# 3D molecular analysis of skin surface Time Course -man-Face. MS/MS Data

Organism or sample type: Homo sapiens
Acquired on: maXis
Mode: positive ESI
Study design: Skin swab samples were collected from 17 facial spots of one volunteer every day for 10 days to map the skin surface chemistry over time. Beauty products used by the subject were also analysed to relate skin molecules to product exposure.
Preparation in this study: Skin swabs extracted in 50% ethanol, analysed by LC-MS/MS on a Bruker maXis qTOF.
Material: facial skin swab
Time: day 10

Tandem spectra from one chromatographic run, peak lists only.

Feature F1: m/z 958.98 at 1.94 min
**Intense [33-100%]** 453.96 520.14 716.67 722.76 734.00 794.60 816.64 870.90 930.95 935.67 950.02
**Moderate [8-33%]** 90.76 275.96 302.27 375.10 522.73 596.92 625.61 678.16 802.53

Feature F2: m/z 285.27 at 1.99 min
**Intense [33-100%]** 79.16 182.17 215.04 227.16 243.06 243.23 244.25 285.13 285.29
**Moderate [8-33%]** 233.23 235.80 247.24 260.13 261.25 275.26 285.16

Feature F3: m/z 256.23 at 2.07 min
**Intense [33-100%]** 111.12 135.11 138.09 139.11 168.84 171.14 181.15 219.21 234.21 236.88 236.95 237.22 237.61
**Moderate [8-33%]** 78.49 112.14 177.16 178.92 188.17 217.94 220.21 224.15 239.54

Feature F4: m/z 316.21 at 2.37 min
**Intense [33-100%]** 152.38 227.04 233.07 244.19 254.95 291.16 298.02 306.38 314.31 316.21
**Moderate [8-33%]** 173.41 209.09 224.89 230.93 299.20 299.25

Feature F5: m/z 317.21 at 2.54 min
**Intense [33-100%]** 102.09 103.10 115.04 235.06 255.14 258.92 265.00 290.81 293.18 298.24 314.89 317.21
**Moderate [8-33%]** 151.50 238.07 277.21

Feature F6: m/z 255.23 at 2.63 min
**Intense [33-100%]** 101.49 111.08 111.11 115.07 123.12 127.11 133.75 135.12 136.13 141.09 185.08 191.18 195.06 203.12 213.92 220.22 229.22 230.24 237.11 237.22 238.19 238.22

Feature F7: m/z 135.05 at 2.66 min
**Intense [33-100%]** 83.58 105.06 115.97 123.54 135.05
**Moderate [8-33%]** 80.46 105.53

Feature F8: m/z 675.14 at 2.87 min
**Intense [33-100%]** 136.06 173.98 214.00 229.10 313.98 369.04 371.03 372.04 589.42 602.04 602.44 675.17
**Moderate [8-33%]** 370.03 390.77 491.11 494.14 566.04 614.04 615.37 628.39 631.61 635.33

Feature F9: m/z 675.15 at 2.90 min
**Intense [33-100%]** 369.03 371.03
**Moderate [8-33%]** 112.84 141.25 158.97 243.95 284.00 285.98 300.01 303.99 304.99 306.01 353.02 366.14 385.14 423.15 444.80 502.90 564.86 630.78 675.11 675.15

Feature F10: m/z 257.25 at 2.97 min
**Intense [33-100%]** 102.76 103.08 117.09 123.12 138.72 198.11 215.20 219.22 220.21 233.93 237.23 255.22 257.24 257.24
**Moderate [8-33%]** 111.12 121.10 187.17 219.00 238.27
**Faint [0-8%]** 153.97

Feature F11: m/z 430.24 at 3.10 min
**Intense [33-100%]** 216.12 430.24
**Moderate [8-33%]** 115.03 123.12 136.74 159.06 170.99 217.12 242.14 269.13 269.18 292.91 297.18 304.15 309.15 312.54 337.83 355.90 368.86 400.83 429.93 430.32

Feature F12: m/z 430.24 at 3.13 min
**Intense [33-100%]** 430.24
**Moderate [8-33%]** 103.10 156.58 159.07 160.20 176.10 210.13 216.12 217.12 218.12 299.15 324.89 408.34 409.17
**Faint [0-8%]** 95.47 99.03 115.04 179.65 186.51 225.12 368.87 401.61

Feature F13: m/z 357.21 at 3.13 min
**Intense [33-100%]** 78.36 159.07 250.16 250.65 284.58 295.19 299.21 355.29 357.21
**Moderate [8-33%]** 301.20 309.15 357.11 357.46
**Faint [0-8%]** 123.65 273.96 345.03

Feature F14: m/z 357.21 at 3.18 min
**Intense [33-100%]** 250.15 250.65 263.16 357.21
**Moderate [8-33%]** 101.87 145.05 170.11 202.10 203.12 216.11 216.15 217.13 245.15 258.90 284.19 291.68 341.00 341.25 355.23 355.29 357.12 357.29

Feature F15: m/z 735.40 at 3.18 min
**Intense [33-100%]** 166.16 175.28 298.19 348.57 370.85 657.01 735.12 735.41
**Moderate [8-33%]** 286.21 287.20 358.98 410.16 419.13 451.08 452.15 514.21 606.90 691.28
**Faint [0-8%]** 75.27 113.64 144.79 377.49

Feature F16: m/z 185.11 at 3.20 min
**Intense [33-100%]** 185.11
**Moderate [8-33%]** 87.40 97.59 116.29 118.96 127.07 127.09 149.13 153.66 168.10
**Faint [0-8%]** 145.72 146.96

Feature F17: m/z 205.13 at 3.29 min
**Intense [33-100%]** 205.13
**Moderate [8-33%]** 75.54 78.46 79.24 80.43 96.88 145.00 155.36 170.00 174.04 178.12 179.12 186.95 189.13 203.57 204.92 205.09
**Faint [0-8%]** 96.68 127.47

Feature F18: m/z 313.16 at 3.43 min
**Intense [33-100%]** 313.16 313.21
**Moderate [8-33%]** 134.12 165.16 193.15 203.72 268.06 278.98 295.88 303.41 311.15 311.21 311.25 313.27
**Faint [0-8%]** 185.08 248.07 295.30

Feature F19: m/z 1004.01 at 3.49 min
**Intense [33-100%]** 634.37 652.80 859.98 944.00
**Moderate [8-33%]** 179.06 393.87 423.76 477.94 530.78 664.40 679.06 701.96 719.92 736.19 770.04 813.32 832.33 927.14 933.44 945.03 972.93 1004.18

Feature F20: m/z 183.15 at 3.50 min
**Intense [33-100%]** 156.14 181.08 183.15
**Moderate [8-33%]** 75.90 83.54 84.76 90.12 105.00 110.87 127.09 135.57 141.96 143.95 145.10 148.56 156.07 157.14 159.97 163.11 163.93 180.99 183.10

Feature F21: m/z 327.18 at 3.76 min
**Intense [33-100%]** 285.28 327.18
**Moderate [8-33%]** 112.95 128.95 138.58 160.03 168.18 203.06 217.12 223.12 236.15 255.14 258.89 292.86 303.30 309.56 312.22 325.16 325.20 325.29
**Faint [0-8%]** 140.66 267.69

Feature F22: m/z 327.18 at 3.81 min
**Intense [33-100%]** 327.18
**Moderate [8-33%]** 94.38 98.81 135.05 159.90 181.66 197.17 198.89 214.01 218.99 242.91 250.62 251.20 266.27 267.27 269.20 278.97 285.28 295.14 298.36 311.06 325.21

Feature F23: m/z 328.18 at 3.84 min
**Intense [33-100%]** 90.72 103.73 108.59 194.88 260.02 267.26 269.03 279.10 285.28 291.21 297.79 304.79 306.76 326.29 328.18
**Moderate [8-33%]** 157.04 157.66 157.78 271.16 299.19 325.06 327.89

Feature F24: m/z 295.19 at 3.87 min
**Intense [33-100%]** 115.31 160.96 162.94 201.92 229.47 239.24 257.25 292.91 293.21 295.14

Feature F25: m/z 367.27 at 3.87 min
**Intense [33-100%]** 313.60 365.14 367.14
**Moderate [8-33%]** 145.04 159.01 176.13 299.19 365.29

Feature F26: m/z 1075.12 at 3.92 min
**Intense [33-100%]** 154.09 217.07 519.90 568.30 911.42 1010.69
**Moderate [8-33%]** 161.02 222.91 322.86 399.86 568.92 573.21 705.31 812.10 866.89 938.38 944.02 989.91 1005.42 1014.69 1017.05 1041.45

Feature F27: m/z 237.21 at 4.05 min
**Intense [33-100%]** 235.12 237.22
**Moderate [8-33%]** 219.22
**Faint [0-8%]** 156.73

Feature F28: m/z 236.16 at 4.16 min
**Intense [33-100%]** 92.22 152.52 236.16
**Moderate [8-33%]** 111.07 131.00 162.11 189.72 217.08 224.04 231.39 234.15

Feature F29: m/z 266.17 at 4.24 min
**Intense [33-100%]** 266.17
**Moderate [8-33%]** 87.57 154.09 205.13 207.10 207.47 209.22 221.19 257.19 264.13 264.17
**Faint [0-8%]** 266.38

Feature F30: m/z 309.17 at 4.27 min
**Intense [33-100%]** 139.04 175.04 175.96 198.09 288.14 307.14 307.23 309.13
**Moderate [8-33%]** 81.85 155.85 307.08 307.26 309.18
**Faint [0-8%]** 175.21 308.80
